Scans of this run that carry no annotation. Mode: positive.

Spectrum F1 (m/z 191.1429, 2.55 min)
55.0549 [1.9]
69.0340 [11.5]
69.0704 [4.7]
83.0495 [12.4]
83.0860 [1.7]
93.0701 [2.0]
95.0858 [2.4]
97.0650 [1.8]
105.0699 [1.6]
107.0857 [15.8]
109.0649 [1.5]
119.0856 [2.9]
121.0648 [3.6]
121.1012 [9.3]
123.0803 [1.4]
131.0854 [6.2]
133.1011 [8.3]
135.0803 [11.5]
135.1165 [1.8]
145.1010 [4.0]
147.1166 [5.1]
149.0961 [4.4]
149.1323 [4.5]
158.1088 [4.8]
163.1478 [1.5]
173.1323 [14.6]
176.1195 [2.4]
191.1428 [100.0]

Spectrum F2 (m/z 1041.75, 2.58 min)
1040.2887 [0.7]
1040.7450 [84.0]
1041.7476 [100.0]

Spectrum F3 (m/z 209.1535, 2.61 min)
55.0549 [54.1]
69.0340 [6.3]
69.0705 [4.6]
81.0703 [6.7]
83.0496 [100.0]
83.0859 [44.1]
93.0702 [7.9]
95.0858 [6.7]
97.0651 [8.2]
97.1016 [9.8]
107.0857 [21.2]
109.0649 [6.0]
109.1014 [26.6]
111.0806 [10.7]
121.1012 [10.4]
123.1167 [15.0]
125.0961 [23.1]
133.1011 [7.0]
149.1322 [9.4]
151.1115 [37.0]
167.1429 [72.9]
168.1464 [5.8]
185.9274 [10.3]
191.1429 [4.2]
203.9381 [23.8]
209.1531 [9.7]

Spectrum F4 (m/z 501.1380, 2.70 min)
50.9569 [6.1]
96.0816 [10.4]
113.0781 [7.6]
114.0917 [89.7]
117.8834 [5.7]
153.9695 [5.8]
186.0656 [14.3]
209.1649 [8.5]
228.1605 [9.4]
275.1032 [6.5]
337.0545 [6.6]
484.2882 [5.8]
501.1363 [100.0]

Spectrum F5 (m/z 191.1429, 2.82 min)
55.0547 [1.7]
61.0111 [5.8]
69.0340 [14.9]
69.0703 [6.0]
81.0702 [1.6]
83.0494 [11.8]
91.0544 [1.7]
93.0699 [4.0]
97.0651 [2.2]
105.0698 [1.6]
105.9629 [4.6]
107.0856 [20.9]
119.0852 [1.9]
121.0647 [3.8]
121.1011 [13.5]
131.0853 [13.9]
133.1008 [11.9]
135.0803 [13.4]
135.1159 [1.7]
145.1010 [6.0]
147.1165 [7.4]
149.0960 [15.3]
149.1320 [5.2]
150.9505 [3.6]
158.1084 [6.2]
173.1322 [16.7]
185.9270 [1.5]
191.1426 [100.0]

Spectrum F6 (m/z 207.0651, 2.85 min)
91.0545 [34.9]
115.9640 [11.6]
119.0491 [100.0]
119.0858 [6.4]
120.0527 [6.1]
147.0438 [82.0]
148.0467 [5.1]
149.0963 [5.3]
157.0396 [6.4]
175.0386 [80.1]
176.0418 [8.0]
179.0699 [12.2]
184.9690 [25.8]
192.0412 [14.2]
207.0652 [22.6]

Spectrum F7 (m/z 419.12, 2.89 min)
255.0648 [48.7]
256.0682 [100.0]
257.0705 [19.4]

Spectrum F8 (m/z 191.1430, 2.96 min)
61.0111 [7.7]
67.0547 [7.7]
69.0341 [10.8]
69.0703 [5.4]
71.0496 [14.1]
81.0701 [7.5]
83.0493 [8.6]
85.0651 [6.0]
93.0701 [8.0]
95.0859 [8.9]
97.0649 [7.1]
105.0699 [8.8]
105.9629 [8.3]
107.0857 [38.3]
109.1013 [40.0]
119.0856 [9.1]
121.1012 [29.8]
123.0803 [9.7]
131.0854 [22.4]
133.1010 [36.0]
135.0804 [26.4]
145.1011 [9.5]
147.1169 [14.9]
149.0957 [10.4]
149.1321 [15.6]
158.1088 [6.5]
173.1321 [40.4]
191.1428 [100.0]

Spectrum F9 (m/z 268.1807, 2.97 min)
74.0969 [100.0]
81.0703 [6.3]
175.1228 [15.6]
195.0915 [50.2]
268.1820 [14.8]

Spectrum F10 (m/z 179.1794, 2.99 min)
55.0548 [4.7]
57.0705 [12.0]
61.0113 [5.2]
67.0548 [14.4]
69.0704 [8.0]
81.0703 [40.9]
83.0859 [5.3]
95.0858 [76.5]
109.1013 [100.0]
110.1047 [5.0]
123.1168 [66.8]
134.9559 [13.8]
137.1323 [14.7]
150.9506 [12.4]
152.9665 [5.0]
155.9744 [10.2]
157.0107 [6.7]
174.9847 [13.1]
179.1791 [22.8]

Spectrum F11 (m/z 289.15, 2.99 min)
63.9434 [4.0]
94.0654 [11.4]
195.0915 [100.0]
196.0949 [23.6]
289.1523 [21.2]

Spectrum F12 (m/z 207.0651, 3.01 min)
69.0340 [15.4]
91.0547 [34.5]
95.0860 [5.4]
99.0442 [5.2]
105.0701 [6.3]
109.0650 [5.9]
115.9639 [37.9]
119.0491 [100.0]
119.0855 [6.4]
121.0645 [9.1]
121.1013 [8.3]
123.0803 [9.1]
133.0650 [6.1]
133.1011 [8.3]
133.9744 [5.6]
147.0436 [87.6]
147.1168 [7.6]
157.0401 [6.1]
161.0416 [21.3]
161.1330 [5.1]
163.1115 [36.7]
174.9844 [16.8]
175.0385 [85.1]
179.0700 [19.9]
184.9688 [65.1]
189.1276 [6.4]
192.0419 [21.5]
207.0649 [24.2]

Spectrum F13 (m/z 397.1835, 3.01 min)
96.0810 [1.5]
114.0914 [18.3]
209.1647 [2.2]
245.0625 [33.2]
322.2475 [1.6]
397.1825 [100.0]

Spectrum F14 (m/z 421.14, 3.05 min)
131.0491 [17.7]
132.0525 [9.8]
153.0181 [22.3]
154.0214 [11.1]
257.0806 [50.1]
258.0840 [100.0]
259.0865 [21.6]

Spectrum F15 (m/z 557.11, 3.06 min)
114.0914 [4.8]
285.0049 [11.2]
303.0154 [15.1]
329.0111 [11.0]
330.0125 [12.1]
331.0114 [46.2]
348.0212 [6.4]
349.0216 [100.0]
350.0256 [4.1]
353.0290 [5.0]
354.0240 [12.7]
372.0376 [5.6]

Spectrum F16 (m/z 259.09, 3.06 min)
103.0545 [5.0]
104.0579 [4.1]
131.0492 [47.0]
132.0525 [63.3]
133.0553 [7.2]
153.0182 [100.0]
154.0215 [93.6]
155.0228 [22.8]
171.0286 [13.3]
172.0320 [12.6]
174.0628 [4.8]
216.0738 [4.3]
259.0865 [31.2]

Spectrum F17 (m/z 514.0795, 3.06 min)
310.9979 [7.8]
329.0105 [100.0]
330.0137 [10.0]
347.0212 [67.0]
348.0251 [7.6]
352.0274 [17.3]
371.0204 [4.9]
407.0211 [8.2]

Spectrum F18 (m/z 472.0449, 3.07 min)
131.0492 [25.3]
250.9637 [4.3]
265.9507 [24.4]
278.9586 [11.8]
281.9967 [32.3]
283.9607 [6.0]
284.0129 [7.0]
293.9450 [6.7]
300.0064 [11.3]
310.9996 [4.2]
312.0071 [27.6]
326.9937 [6.2]
328.0004 [30.1]
329.0103 [100.0]
341.0106 [4.3]
341.9816 [6.6]
346.0139 [67.0]
347.0207 [68.3]
348.0257 [4.2]
367.0247 [5.5]
370.0137 [73.0]
371.0203 [21.4]
382.0128 [13.1]
383.0200 [6.8]
395.0205 [4.5]
396.0277 [11.7]
407.0211 [15.1]
412.0222 [4.2]

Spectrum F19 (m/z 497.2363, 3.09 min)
65.9855 [6.6]
65.9885 [8.8]
114.0914 [5.6]
115.9821 [4.1]
124.0033 [4.2]
217.1214 [4.2]
245.0630 [45.3]
246.0673 [4.2]
327.7589 [4.0]
345.2790 [4.2]
413.6709 [4.6]
437.2128 [100.0]
438.2187 [9.9]
497.2315 [30.6]

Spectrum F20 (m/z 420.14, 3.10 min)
131.0490 [19.4]
153.0179 [24.7]
257.0804 [100.0]
258.0836 [30.7]

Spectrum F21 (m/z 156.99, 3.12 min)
53.9397 [8.9]
72.9376 [6.0]
74.9380 [31.0]
78.9974 [9.8]
92.9483 [10.1]
97.0078 [24.7]
106.9921 [61.9]
110.0712 [6.2]
113.9638 [5.0]
114.9665 [4.9]
115.9641 [100.0]
125.0024 [80.5]
126.9553 [12.1]
133.9499 [5.8]
133.9744 [19.2]
144.9656 [4.0]

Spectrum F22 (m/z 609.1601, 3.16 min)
133.0282 [5.2]
161.0228 [13.0]
193.0492 [23.1]
255.0646 [100.0]
256.0685 [8.3]

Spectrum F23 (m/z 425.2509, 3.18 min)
58.0000 [4.0]
63.9106 [40.8]
63.9144 [33.7]
107.0855 [4.5]
114.0911 [20.2]
120.9945 [4.7]
125.1658 [4.9]
184.9101 [4.7]
227.1789 [7.8]
241.8631 [4.5]
337.7881 [5.3]
425.2509 [100.0]

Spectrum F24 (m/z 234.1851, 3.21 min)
57.0705 [2.0]
69.0703 [5.5]
81.0704 [1.5]
83.0495 [16.7]
93.0698 [1.9]
95.0857 [4.4]
96.0809 [25.5]
108.0808 [4.3]
122.0963 [1.3]
136.1120 [10.3]
137.0957 [10.7]
150.1270 [1.5]
160.1117 [12.7]
178.1224 [28.1]
179.1066 [1.7]
179.1246 [1.2]
216.1732 [1.4]
234.1849 [100.0]

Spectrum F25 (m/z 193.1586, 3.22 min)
55.0548 [21.2]
67.0548 [11.8]
69.0704 [25.5]
71.0496 [6.2]
81.0702 [35.7]
83.0495 [100.0]
83.0856 [8.2]
93.0701 [16.7]
95.0493 [6.7]
95.0858 [29.4]
105.0702 [11.5]
107.0857 [25.2]
109.0649 [14.8]
109.1012 [47.9]
111.0804 [6.6]
119.0857 [23.0]
121.1013 [16.5]
123.0805 [22.8]
123.1167 [13.2]
133.0282 [10.5]
133.1009 [23.8]
135.1166 [44.1]
137.0959 [31.3]
149.1323 [6.1]
151.1114 [6.2]
161.0230 [6.2]
175.1477 [33.3]
193.1583 [48.0]

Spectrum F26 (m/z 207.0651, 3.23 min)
91.0546 [34.2]
93.0701 [5.7]
105.0695 [4.1]
115.9640 [32.7]
119.0491 [100.0]
133.9744 [4.9]
147.0438 [91.8]
148.0474 [4.4]
157.0398 [12.5]
174.9850 [14.1]
175.0387 [90.9]
176.0427 [4.5]
179.0701 [5.6]
184.9689 [63.0]
192.0417 [17.9]
207.0650 [28.5]

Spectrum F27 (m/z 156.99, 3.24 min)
53.9397 [8.5]
72.9375 [7.0]
74.9380 [31.2]
78.9974 [10.6]
92.9483 [10.5]
97.0078 [23.4]
106.9921 [58.8]
110.0713 [5.5]
113.9639 [4.9]
115.9641 [100.0]
125.0025 [82.8]
126.9553 [11.0]
133.9499 [4.8]
133.9745 [18.8]
134.0669 [4.8]

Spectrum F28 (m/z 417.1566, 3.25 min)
98.0967 [20.3]
114.0912 [8.5]
167.0695 [4.6]
182.1537 [8.6]
255.0648 [52.9]
417.1555 [100.0]

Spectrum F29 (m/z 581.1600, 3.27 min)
163.0387 [44.9]
164.0420 [18.9]
255.0647 [100.0]
256.0681 [95.8]
257.0706 [17.2]

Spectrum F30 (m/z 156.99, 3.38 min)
53.9397 [7.6]
72.9376 [5.1]
74.9380 [30.2]
78.9974 [9.2]
92.9484 [10.1]
97.0078 [23.0]
106.9921 [54.8]
110.0714 [5.6]
113.9638 [5.0]
114.9650 [4.1]
115.9641 [100.0]
125.0025 [75.9]
126.9554 [10.8]
133.9499 [4.7]
133.9745 [21.9]

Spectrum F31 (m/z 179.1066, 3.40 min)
59.0498 [4.8]
91.0545 [5.5]
93.0702 [22.8]
95.0494 [5.9]
95.0858 [6.4]
105.0700 [12.5]
107.0857 [45.2]
109.1013 [7.1]
119.0855 [5.6]
121.0649 [14.1]
123.1170 [6.0]
133.1011 [100.0]
134.1043 [5.5]
134.9561 [8.1]
135.1167 [5.8]
137.0594 [4.3]
137.0959 [5.1]
150.9507 [7.2]
155.9744 [6.9]
161.0959 [55.9]
174.9847 [10.1]
179.1064 [83.7]

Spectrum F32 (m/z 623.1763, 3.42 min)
175.0387 [19.8]
207.0649 [31.4]
255.0647 [100.0]
256.0680 [7.0]

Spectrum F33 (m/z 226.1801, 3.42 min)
55.0549 [24.3]
57.0706 [20.5]
67.0548 [26.2]
69.0704 [36.7]
71.0861 [13.7]
79.0547 [12.8]
81.0703 [71.8]
83.0859 [84.2]
93.0701 [27.6]
95.0858 [59.5]
97.0652 [20.6]
97.1014 [53.3]
100.0758 [16.7]
107.0857 [49.1]
109.1015 [15.2]
110.0964 [14.2]
111.0805 [20.9]
114.0914 [17.2]
121.1012 [43.9]
124.1121 [26.5]
135.1171 [13.2]
138.1275 [14.0]
163.1479 [60.3]
173.1325 [12.4]
180.1743 [100.0]
181.1585 [17.2]
181.1776 [12.0]
226.1795 [34.0]

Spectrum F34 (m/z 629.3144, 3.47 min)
331.0996 [4.6]
407.2395 [4.7]
431.1905 [5.3]
471.2198 [49.7]
485.2323 [5.1]
497.2341 [5.7]
511.2515 [59.0]
512.2509 [5.5]
551.2794 [19.2]
569.2922 [100.0]
570.2966 [18.9]
629.3126 [47.6]

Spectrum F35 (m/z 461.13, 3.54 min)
255.0648 [61.6]
256.0681 [100.0]
257.0705 [19.4]

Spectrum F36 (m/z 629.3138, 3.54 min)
100.9117 [5.2]
331.0986 [5.3]
391.6896 [4.8]
407.2391 [8.3]
431.1890 [66.2]
445.2024 [8.3]
457.2040 [8.3]
467.2602 [6.1]
471.2193 [33.9]
485.2340 [8.7]
511.2520 [7.4]
551.2791 [21.0]
569.2920 [93.7]
570.2960 [6.7]
594.8052 [7.7]
629.3134 [100.0]

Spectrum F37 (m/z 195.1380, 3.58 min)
55.9350 [33.0]
61.0112 [24.1]
67.0548 [57.1]
69.0703 [18.9]
79.0547 [36.8]
81.0339 [29.1]
81.0703 [100.0]
83.0495 [17.3]
83.0859 [15.9]
90.9481 [34.0]
91.0546 [35.0]
93.0702 [72.7]
95.0857 [48.6]
105.9170 [19.1]
107.0857 [49.0]
117.0697 [22.3]
118.9249 [40.4]
121.1013 [26.7]
131.0853 [20.1]
133.1011 [44.9]
135.0438 [16.7]
135.1166 [70.9]
136.9352 [18.5]
149.1328 [27.8]
151.9588 [16.5]
159.1168 [24.5]
177.1270 [19.2]
195.1367 [27.2]

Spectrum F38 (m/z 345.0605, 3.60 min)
285.0404 [8.8]
313.0335 [100.0]
314.0382 [14.2]
315.0137 [10.6]
329.0284 [7.8]
330.0365 [88.9]
331.0408 [8.0]
345.0600 [68.8]

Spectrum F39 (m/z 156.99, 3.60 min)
53.9397 [6.1]
74.9380 [28.3]
78.9975 [8.4]
92.9484 [9.2]
97.0078 [20.3]
106.9921 [47.5]
110.0715 [4.1]
115.9641 [100.0]
125.0025 [62.8]
126.9553 [7.8]
133.9744 [18.8]

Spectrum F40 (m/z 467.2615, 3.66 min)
86.9425 [5.7]
130.8439 [5.0]
137.1113 [5.3]
165.9996 [5.0]
198.9701 [6.0]
286.2661 [6.1]
365.7808 [5.1]
389.2284 [6.7]
407.2402 [100.0]
408.2442 [9.3]
467.2628 [37.4]

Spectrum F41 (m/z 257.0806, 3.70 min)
131.0491 [23.7]
153.0181 [100.0]
154.0212 [4.7]
171.0286 [33.1]
257.0806 [29.1]

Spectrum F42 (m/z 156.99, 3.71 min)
53.9398 [6.4]
72.9376 [4.4]
74.9381 [32.3]
78.9975 [9.0]
92.9484 [9.7]
97.0079 [18.7]
106.9922 [47.3]
110.0714 [5.2]
114.9649 [4.1]
115.9642 [100.0]
125.0026 [61.2]
126.9555 [8.9]
133.9503 [4.3]
133.9746 [21.0]

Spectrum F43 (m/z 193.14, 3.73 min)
72.0449 [4.1]
100.0759 [7.5]
119.0492 [100.0]
120.0525 [16.1]
193.1416 [12.7]

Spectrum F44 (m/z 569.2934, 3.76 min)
97.9209 [2.6]
111.9916 [3.0]
198.8981 [3.3]
336.7953 [2.7]
407.2390 [11.7]
431.1879 [3.2]
497.2308 [3.7]
511.2463 [6.1]
535.8435 [3.3]
569.2926 [100.0]

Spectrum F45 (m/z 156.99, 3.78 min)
53.9397 [6.3]
72.9376 [4.6]
74.9380 [31.2]
78.9975 [9.4]
92.9484 [11.6]
97.0078 [19.6]
106.9921 [49.7]
110.0713 [4.7]
113.9638 [4.7]
114.9650 [4.4]
115.9641 [100.0]
125.0025 [64.4]
126.9553 [8.2]
133.9744 [22.0]

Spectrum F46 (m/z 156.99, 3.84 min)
53.9397 [7.3]
72.9376 [4.3]
74.9380 [31.5]
78.9974 [8.3]
92.9484 [11.4]
97.0079 [18.0]
106.9921 [47.5]
110.0714 [4.9]
113.9636 [4.4]
115.9641 [100.0]
125.0025 [63.6]
126.9554 [7.8]
133.9502 [4.7]
133.9745 [21.1]

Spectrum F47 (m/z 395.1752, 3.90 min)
98.0967 [100.0]
182.1537 [15.9]
311.1168 [50.0]
312.1198 [4.9]

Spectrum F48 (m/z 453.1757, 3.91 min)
55.0550 [9.4]
83.0495 [17.2]
111.0441 [22.6]
127.0752 [10.3]
149.0231 [29.3]
155.0701 [90.6]
156.0732 [5.4]
193.0495 [100.0]
205.1589 [5.4]
237.0755 [34.2]
255.0865 [11.1]
281.1020 [21.8]
409.1489 [5.6]

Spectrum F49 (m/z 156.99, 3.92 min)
53.9398 [4.8]
57.0706 [4.1]
72.9376 [4.4]
74.9380 [31.1]
78.9975 [7.7]
92.9484 [10.3]
97.0079 [16.8]
102.0916 [15.2]
106.9921 [41.1]
110.0714 [4.6]
113.9639 [4.2]
115.9642 [100.0]
125.0025 [54.4]
126.9554 [6.7]
133.9745 [19.2]

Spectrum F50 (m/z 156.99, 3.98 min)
53.9398 [5.0]
72.9376 [4.1]
74.9380 [30.7]
78.9974 [7.1]
92.9483 [10.6]
97.0079 [14.6]
106.9921 [42.0]
115.9641 [100.0]
125.0025 [55.1]
126.9554 [6.5]
133.9745 [21.5]

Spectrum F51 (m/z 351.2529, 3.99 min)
67.0547 [42.8]
69.0704 [17.7]
79.0547 [42.8]
81.0703 [65.3]
83.0859 [19.0]
91.0547 [32.8]
93.0701 [100.0]
95.0858 [51.3]
105.0699 [53.8]
107.0857 [46.4]
109.1011 [22.4]
119.0856 [75.2]
121.1013 [51.3]
131.0857 [23.3]
133.1011 [79.5]
135.1165 [59.7]
145.1009 [36.3]
147.1167 [80.9]
149.1324 [41.7]
157.1012 [17.7]
159.1171 [38.0]
161.1322 [62.0]
171.1168 [26.4]
173.1319 [24.1]
175.1478 [26.7]
185.1329 [34.3]
241.1946 [26.7]
259.2055 [95.8]

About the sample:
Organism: Euphorbiaceae
Acquired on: Q-Exactive Plus
Preparation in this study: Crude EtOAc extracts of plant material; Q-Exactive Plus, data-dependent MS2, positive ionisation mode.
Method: Q-Exactive Plus, ddMS2, positive mode
Extract: ethyl acetate
Material: plant crude extract
Setting: New Caledonia
Title: New Caledonian Euphorbiaceae part1
Keywords: euphorbiaceae, new-caledonia
Accession: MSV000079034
